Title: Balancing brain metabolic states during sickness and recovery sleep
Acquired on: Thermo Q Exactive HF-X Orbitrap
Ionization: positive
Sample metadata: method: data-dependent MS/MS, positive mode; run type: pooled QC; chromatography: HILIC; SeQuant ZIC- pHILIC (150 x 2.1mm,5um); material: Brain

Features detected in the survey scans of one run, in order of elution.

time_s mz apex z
563 158.0488 1.3e6 -
563 176.0457 1.2e6 -
563 181.1082 1.1e6 -
563 324.9968 1.0e6 -
563 407.0151 8.9e5 -
563 79.0430 7.5e5 -
563 314.1028 6.7e5 -
563 252.1074 5.6e5 -
563 366.0095 4.7e5 -
563 217.0818 4.5e5 -
564 110.0712 4.6e6 -
564 365.0120 1.4e6 -
564 228.1107 6.9e5 -
564 187.0011 6.7e5 -
564 498.0493 6.6e5 -
564 139.9878 6.5e5 -
564 158.0395 6.0e5 -
564 367.0076 5.3e5 -
564 310.0080 5.0e5 -
564 187.0808 3.6e5 -
564 95.0855 3.4e5 -
564 176.0348 2.2e6 -
564 210.0871 2.1e6 -
564 214.0110 1.9e6 -
564 230.9907 1.4e6 -
564 275.0523 1.0e6 -
564 309.1287 9.3e5 -
564 92.0463 5.0e5 -
564 294.0399 4.4e5 -
564 559.0941 3.7e5 -
564 219.0973 3.1e5 -
565 184.0796 2.3e6 -
565 158.0291 4.4e5 -
566 168.0437 1.0e6 -
566 212.0887 6.3e5 -
566 150.0760 6.3e5 -
566 271.1033 5.7e5 -
566 114.0605 5.6e5 -
566 212.1193 4.6e5 -
566 240.1421 4.4e5 -
567 171.1127 4.6e6 1
567 184.0795 1.2e6 -
567 361.9775 6.2e5 -
567 166.0974 5.0e5 -
567 544.4565 4.9e5 -
567 327.2525 4.6e5 -
567 195.0878 4.4e5 -
567 131.1179 3.5e5 -
567 76.0392 4.9e6 -
567 184.0694 1.7e6 -
567 325.1059 6.4e5 -
567 212.0697 4.5e5 -
567 119.0896 4.1e5 -
567 129.0658 3.7e5 -
567 330.0726 3.6e5 -
567 476.1600 3.6e5 -
567 288.1186 3.3e5 -
568 306.0580 4.3e6 1
568 384.1144 3.1e6 1
568 252.0724 4.0e5 -
568 89.0596 3.4e5 -
569 195.0028 2.3e6 -
569 184.0537 1.5e6 -
569 278.0632 1.3e6 -
569 248.0527 7.7e5 -
569 335.0633 6.9e5 -
569 353.0199 4.5e5 -
569 367.0160 4.0e5 -
570 250.9980 1.4e6 -
570 249.0632 1.3e6 1
570 164.0917 1.1e6 -
570 302.0631 1.0e6 -
570 284.0526 7.4e5 -
570 458.0800 7.3e5 -
570 176.9614 6.9e5 -
570 482.1974 5.4e5 -
570 405.0010 4.5e5 -
570 356.0865 4.2e5 -
570 272.9800 3.3e5 -
571 194.0844 5.7e6 -
571 140.0107 2.8e6 -
571 345.0342 2.1e6 -
571 231.0974 2.1e6 1
571 190.0474 1.7e6 -
571 123.1167 3.5e5 -
572 132.1018 2.5e6 1
572 497.0562 2.0e6 1
572 338.3412 5.5e5 -
572 348.9844 5.5e5 -
572 420.1623 3.2e5 -
572 511.0960 4.4e5 -
573 378.0708 9.0e5 -
573 245.5625 7.4e5 -
573 106.0862 7.1e5 -
573 212.0890 6.9e5 -
573 671.0602 4.7e5 -
573 519.0380 4.3e5 -
573 263.0871 4.2e5 -
574 165.0880 6.7e6 -
574 97.0284 3.5e6 -
574 176.9711 2.6e6 -
574 205.0818 1.6e6 1
574 113.0709 1.2e6 -
574 264.0392 5.8e5 -
574 70.0651 4.2e5 -
574 360.0601 4.1e5 -
575 262.0503 7.0e6 -
575 347.0246 1.6e6 -
575 649.0782 1.6e6 1
575 190.1073 1.3e6 -
575 342.0693 8.9e5 -
575 212.0891 8.6e5 -
575 360.1494 6.4e5 -
575 501.0066 4.9e5 -
575 813.1493 4.3e5 -
575 193.1335 4.0e5 -
576 245.0608 4.9e6 -
576 345.0713 6.6e5 1
576 215.0942 3.7e5 -
576 293.0975 3.5e5 -
576 171.1127 4.6e6 -
576 84.0444 3.5e6 -
576 122.0811 3.1e6 -
576 336.1396 1.7e6 1
576 212.0699 5.6e5 -
576 126.0219 3.8e5 -
577 194.0845 5.6e6 -
577 224.1027 1.3e6 -
577 218.1134 9.7e5 -
577 234.0768 5.5e5 -
577 212.1209 5.3e5 -
578 176.9712 3.0e6 -
579 165.1135 3.3e5 -
580 118.0862 7.1e6 -
580 185.0766 5.2e6 1
580 113.1072 2.2e6 -
580 582.0602 1.2e6 1
580 207.1240 5.8e5 -
580 176.0664 3.6e5 -
580 165.0879 6.0e6 -
580 223.1188 5.3e6 1
580 128.1069 3.6e6 -
580 239.1388 2.9e6 -
580 224.1028 2.1e6 1
580 171.0052 2.0e6 -
580 95.0603 7.3e5 -
580 255.0642 5.9e5 -
580 263.1112 4.2e5 -
580 121.5700 4.0e5 -
580 93.0447 4.0e5 -
580 156.0805 3.7e5 -
580 179.1291 3.6e5 -
581 121.0683 3.7e6 -
581 191.0661 1.5e6 -
581 262.1031 1.1e6 -
581 188.0317 1.1e6 -
581 260.0526 8.0e5 -
581 848.2101 4.4e5 -
581 452.2169 3.5e5 -
582 132.1019 2.4e6 -
582 242.1267 1.1e6 -
582 184.0687 7.7e5 -
582 241.1221 7.3e5 -
582 157.0738 5.1e5 -
582 270.1002 4.5e5 -
582 241.0983 4.2e5 -
582 156.0922 3.8e5 -
582 212.1026 3.7e5 -
582 771.1137 3.1e5 -
583 608.0881 5.1e6 1
583 122.0811 3.1e6 -
583 204.0866 2.9e6 1
583 112.5550 1.3e6 -
583 630.0700 7.9e5 -
583 625.1146 5.8e5 -
583 405.0089 4.9e5 -
583 96.0443 4.7e5 -
583 156.0799 3.7e5 -
584 277.1391 3.6e6 1
584 144.0655 1.3e6 -
584 126.0549 6.3e5 -
584 251.0409 3.5e5 -
584 212.0369 3.2e5 -
584 426.9908 3.2e5 -
585 249.0451 4.8e6 -
585 138.0549 2.7e6 1
585 186.0758 1.6e6 1
585 234.0248 7.2e5 -
585 819.1235 5.0e5 1
585 616.0444 3.5e5 -
585 216.0142 3.5e5 -
585 248.0417 3.1e5 -
585 423.0784 2.6e6 -
585 290.0200 1.3e6 -
585 213.0400 4.5e5 -
586 136.0618 3.2e6 -
586 423.1303 7.2e5 -
586 148.0716 6.6e5 -
586 198.0760 4.7e5 -
587 639.0717 2.2e6 1
587 215.1025 9.9e5 -
587 282.1180 6.3e5 -
587 120.0655 6.1e5 -
587 239.0313 4.9e5 -
587 184.0937 3.8e5 -
587 184.0538 3.6e5 -
588 324.0587 1.3e6 -
588 615.1538 1.0e6 1
588 112.0505 9.8e5 -
588 241.0487 7.2e5 -
588 212.0705 6.2e5 -
589 194.0845 5.2e6 -
589 855.0651 2.6e6 1
589 450.0180 1.7e6 1
589 560.0898 1.3e6 -
589 384.1496 1.2e6 1
589 506.0136 9.0e5 -
589 639.1236 6.1e5 -
589 604.0000 3.7e5 -
590 776.0828 1.8e6 1
590 235.0923 1.1e6 -
590 107.0074 6.1e5 -
590 107.0086 4.6e5 -
591 136.0618 5.7e6 1
591 353.0617 1.1e6 -
591 175.0826 1.1e6 -
591 697.1007 9.6e5 1
591 212.0892 7.8e5 -
591 214.0990 6.8e5 -
591 611.0112 3.1e5 -
591 569.0552 5.7e6 1
591 128.1070 3.2e6 -
591 247.0936 5.6e5 -
591 371.0358 5.5e5 -
591 212.1201 5.5e5 -
591 217.0818 4.3e5 -
592 550.0398 3.6e5 -
593 194.0845 5.2e6 -
593 165.0880 4.3e6 -
593 124.0869 3.0e6 -
593 250.0932 1.9e6 1
593 710.0742 1.2e6 1
593 220.0036 1.2e6 -
593 298.0965 8.4e5 1
593 180.0866 5.7e5 -
593 138.0491 5.5e5 -
593 278.1245 4.9e5 -
593 142.0228 4.7e5 -
593 159.0651 3.1e5 -
594 353.1138 1.2e6 -
594 631.0919 1.1e6 1
594 343.0118 6.7e5 -
594 466.0203 5.0e5 -
594 271.1050 4.8e5 -
595 212.1009 8.1e5 -
596 424.0640 4.7e6 1
596 565.0831 1.3e6 -
596 305.0271 7.2e5 -
596 422.9781 7.2e5 -
596 663.0596 3.4e5 -
596 299.9696 3.2e5 -
596 706.1020 3.2e5 -
596 149.0233 6.7e6 -
596 118.0862 6.6e6 -
596 128.1069 3.5e6 -
596 143.0297 1.9e6 -
596 247.1286 1.5e6 1
596 589.0286 7.5e5 -
596 459.0089 5.0e5 -
596 221.0767 4.5e5 -
596 687.0051 3.6e5 -
596 448.0097 3.4e5 -
597 98.9841 2.4e6 -
597 545.9866 2.0e6 1
597 125.0709 2.0e6 -
597 164.0082 1.2e6 -
597 127.0753 3.9e5 -
598 502.9442 2.9e6 -
598 379.9358 5.7e5 -
599 317.9899 1.0e6 -
599 142.0122 5.8e5 -
599 240.0030 3.6e5 -
600 88.0756 7.3e6 -
600 88.1120 1.3e6 -
600 465.0776 5.3e5 -
601 459.9021 5.5e6 1
601 248.0874 4.7e5 -
601 294.9376 3.9e5 -
601 599.8350 3.2e5 -
602 140.0107 4.6e6 -
602 335.0732 1.4e6 1
602 443.9422 4.3e5 -
603 324.0587 5.8e6 1
603 112.0504 2.7e6 -
603 148.0603 2.3e6 -
603 338.0758 2.8e6 1
603 116.0106 1.9e6 -
603 97.0284 1.5e6 -
603 181.0705 5.0e5 -
603 679.8010 3.2e5 -
604 81.0334 1.5e6 -
604 400.9001 1.0e6 -
604 127.0388 5.9e5 -
604 433.8864 5.4e5 -
604 514.8368 4.7e5 -
604 636.7590 3.8e5 -
605 274.9477 9.3e5 -
605 438.8418 5.8e5 -
605 120.9660 4.3e5 -
605 400.9695 3.3e5 -
606 104.0705 7.2e6 -
606 654.7695 3.5e5 -
607 203.0524 3.6e6 -
607 114.0661 3.5e6 -
607 132.1018 2.4e6 -
607 336.8936 2.1e6 -
607 244.0789 5.8e5 -
607 494.8468 5.3e5 -
607 383.1153 4.8e5 -
607 481.8840 3.6e5 -
607 205.0817 3.2e5 -
607 556.7929 3.1e5 -
608 118.0862 6.3e6 -
608 147.0763 5.1e6 -
608 148.0603 2.5e6 -
608 437.1330 1.1e6 1
608 216.0864 1.1e6 -
608 212.0892 5.5e5 -
609 256.9275 9.4e5 -
609 402.0556 5.4e5 -
609 316.9039 5.3e5 -
609 278.0632 7.9e5 -
609 261.0367 6.5e5 -
609 212.0894 5.5e5 -
609 382.9588 3.3e5 -
610 109.0283 2.2e6 1
610 285.1206 1.0e6 -
610 283.0185 8.8e5 -
611 194.0845 4.6e6 -
612 562.1542 1.0e6 1
613 144.1019 2.5e6 1
613 212.0902 5.5e5 -
614 84.0807 4.2e5 -
615 324.0587 5.9e6 1
615 112.0505 3.9e6 1
615 588.0860 4.0e5 -
615 223.0746 5.0e6 1
615 268.1024 1.4e6 -
615 346.0405 1.0e6 -
615 623.0307 4.5e5 -
615 116.1069 4.2e5 -
615 469.0491 3.5e5 -
615 88.0215 3.4e5 -
616 132.0767 4.9e6 -
616 219.1338 4.4e5 -
619 191.0662 1.1e6 -
620 219.0052 1.3e6 -
620 261.0367 7.4e5 -
620 273.0367 4.6e5 -
620 313.0291 3.5e5 -
621 237.0157 7.3e5 -
622 243.0263 1.4e6 1
622 114.0662 3.5e6 -
622 193.9977 3.2e6 -
622 303.0472 1.6e6 1
622 176.9616 1.4e6 -
626 584.0884 2.4e6 1
626 580.9729 1.1e6 1
626 589.0437 7.5e5 1
626 426.9909 6.6e5 -
626 502.9858 4.5e5 -
626 665.0386 3.8e5 -
626 212.0712 3.7e5 -
627 194.0844 4.6e6 -
627 124.0869 2.8e6 -
627 113.1073 2.4e6 1
627 97.0284 9.5e5 -
627 157.1335 9.5e5 1
629 291.1296 2.4e6 1
629 212.1211 3.3e5 -
630 529.9845 1.0e6 1
630 683.9661 4.4e5 -
631 563.9221 5.7e5 1
631 346.1257 5.5e5 -
632 365.0620 4.4e5 -
633 431.1018 5.4e6 1
633 122.0811 3.1e6 -
633 113.1072 2.0e6 -
633 422.0354 1.2e6 1
633 427.0947 1.2e6 1
633 871.0599 7.2e5 1
633 212.0695 4.5e5 -
633 262.0503 3.7e5 -
634 386.0466 2.0e6 1
634 727.1223 1.5e6 1
634 538.0827 5.4e5 -
634 768.0664 5.3e5 1
634 442.0420 5.3e5 -
635 86.0600 1.4e6 -
635 540.0286 1.3e6 1
